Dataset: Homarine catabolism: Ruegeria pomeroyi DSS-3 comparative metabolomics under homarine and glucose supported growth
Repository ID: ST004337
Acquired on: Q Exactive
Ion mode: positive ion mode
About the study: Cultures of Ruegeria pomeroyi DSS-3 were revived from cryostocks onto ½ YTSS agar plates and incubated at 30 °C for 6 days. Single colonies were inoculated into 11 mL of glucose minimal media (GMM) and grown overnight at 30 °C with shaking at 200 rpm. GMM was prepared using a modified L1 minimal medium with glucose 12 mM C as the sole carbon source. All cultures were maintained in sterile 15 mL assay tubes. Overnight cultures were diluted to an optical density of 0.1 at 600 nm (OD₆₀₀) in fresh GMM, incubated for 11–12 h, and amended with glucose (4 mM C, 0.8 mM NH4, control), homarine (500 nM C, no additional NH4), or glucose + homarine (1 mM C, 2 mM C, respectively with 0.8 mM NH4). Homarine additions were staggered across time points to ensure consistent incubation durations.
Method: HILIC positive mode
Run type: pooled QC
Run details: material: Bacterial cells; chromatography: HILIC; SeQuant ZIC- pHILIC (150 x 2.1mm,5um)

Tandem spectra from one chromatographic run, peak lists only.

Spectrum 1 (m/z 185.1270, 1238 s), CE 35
M/Z,Intensity
185.1271,1000
75.0762,762
64.0508,715
122.0845,700
138.1053,255
167.1036,254
120.0950,65
77.0919,50
167.1159,50
122.1105,23

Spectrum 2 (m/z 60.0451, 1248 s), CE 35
M/Z,Intensity
60.0451,1000
60.0645,401
60.0582,130

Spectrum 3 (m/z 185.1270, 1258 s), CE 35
M/Z,Intensity
185.1272,1000
64.0508,762
75.0762,709
122.0846,691
167.1037,275
138.1054,256
120.0951,83
77.0919,58
167.1157,47
122.1106,17

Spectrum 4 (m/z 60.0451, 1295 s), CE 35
M/Z,Intensity
60.0451,1000
60.0645,368
60.0581,130

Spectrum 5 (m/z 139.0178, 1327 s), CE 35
M/Z,Intensity
97.9918,1000
116.0024,763
56.9656,588
64.9213,278
64.9038,235
64.9015,194

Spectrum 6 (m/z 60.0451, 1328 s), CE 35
M/Z,Intensity
60.0451,1000
60.0645,344

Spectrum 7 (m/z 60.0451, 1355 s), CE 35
M/Z,Intensity
60.0452,1000
60.0645,291

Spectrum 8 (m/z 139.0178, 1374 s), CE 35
M/Z,Intensity
116.0022,1000
97.9919,663
56.9656,388
134.0126,337
64.9885,185
65.0078,181
58.0864,178
64.9906,178
64.9669,175
64.9863,167

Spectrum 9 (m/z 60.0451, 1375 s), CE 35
M/Z,Intensity
60.0452,1000
60.0645,253

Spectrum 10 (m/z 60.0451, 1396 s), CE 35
M/Z,Intensity
60.0451,1000
60.0645,175

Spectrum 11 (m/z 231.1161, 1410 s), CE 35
M/Z,Intensity
218.0157,1000
218.0020,972
158.0269,570
123.8886,357
141.0005,346
225.0999,335
65.0695,328
152.8679,327
65.0609,318
145.8401,310
198.8368,301
114.9113,292
70.9166,285

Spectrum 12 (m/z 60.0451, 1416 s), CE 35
M/Z,Intensity
60.0451,1000
60.0673,7

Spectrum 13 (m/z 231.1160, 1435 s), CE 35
M/Z,Intensity
218.0059,1000
158.0275,284
75.0006,190
68.0554,187
152.9820,184
141.0005,165
167.9382,156

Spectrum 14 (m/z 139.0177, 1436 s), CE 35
M/Z,Intensity
97.9917,1000
116.0021,672
134.0127,332
56.9656,170
123.8909,139
70.9654,117
68.0381,115
88.8699,111
132.8237,99
74.0858,98
95.0480,98
128.9063,97
134.0075,90
80.9740,90

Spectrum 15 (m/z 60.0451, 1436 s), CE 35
M/Z,Intensity
60.0451,1000

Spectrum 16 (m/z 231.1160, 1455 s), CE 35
M/Z,Intensity
218.0095,1000
141.0004,366
68.0264,210
74.0215,193
101.0397,187
127.9009,174
73.0673,169
174.0119,160

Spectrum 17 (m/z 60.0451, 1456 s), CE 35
M/Z,Intensity
60.0451,1000

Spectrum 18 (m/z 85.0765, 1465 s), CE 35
M/Z,Intensity
85.0766,1000
68.0501,189
58.0659,175
68.0249,29
71.0175,26

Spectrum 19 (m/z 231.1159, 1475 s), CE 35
M/Z,Intensity
218.0095,1000
158.0273,368
141.0004,321
144.9081,173
71.0174,158
127.8761,136

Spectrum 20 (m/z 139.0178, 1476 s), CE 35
M/Z,Intensity
116.0022,1000
97.9919,994
134.0125,398
123.8420,156
122.0713,133
123.8870,131
56.9655,104
107.0764,92
55.9614,83

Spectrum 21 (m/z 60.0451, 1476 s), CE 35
M/Z,Intensity
60.0451,1000

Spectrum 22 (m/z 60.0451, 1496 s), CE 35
M/Z,Intensity
60.0451,1000
